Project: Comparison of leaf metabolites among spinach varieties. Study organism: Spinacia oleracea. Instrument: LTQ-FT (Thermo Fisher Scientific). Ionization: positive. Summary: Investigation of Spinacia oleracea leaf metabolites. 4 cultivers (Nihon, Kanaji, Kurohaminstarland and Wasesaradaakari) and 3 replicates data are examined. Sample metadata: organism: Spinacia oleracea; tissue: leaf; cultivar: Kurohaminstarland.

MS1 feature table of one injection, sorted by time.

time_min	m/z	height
9.85	304.640	6.1e3
9.88	324.207	8.1e3
9.88	607.263	5.3e3
9.88	163.060	3.5e3
9.91	266.232	3.4e4
9.91	811.918	1.8e4
9.96	198.185	1.2e4
9.96	380.024	8.8e3
10.01	236.184	2.1e4
10.01	1495.728	1.3e4
10.03	615.034	4.1e4
10.03	377.041	2.6e4
10.03	377.032	6.0e3
10.06	385.061	3.5e4
10.06	599.057	3.4e4
10.06	308.021	2.1e4
10.06	1101.693	2.1e4
10.06	210.058	1.9e4
10.06	692.576	1.7e4
10.06	182.081	1.6e4
10.06	249.206	1.5e4
10.06	423.011	7.0e3
10.09	423.017	4.0e4
10.09	786.140	1.9e4
10.09	230.987	6.7e3
10.12	807.061	3.4e4
10.12	404.536	2.1e4
10.12	801.306	9.1e3
10.12	407.030	9.0e3
10.15	182.081	2.0e4
10.15	360.150	1.9e4
10.15	906.929	1.0e4
10.18	377.041	2.6e4
10.18	236.184	1.6e4
10.18	223.107	1.6e4
10.18	204.086	1.1e4
10.22	249.206	1.5e4
10.22	224.185	9.0e3
10.22	551.351	6.3e3
10.25	324.206	8.7e3
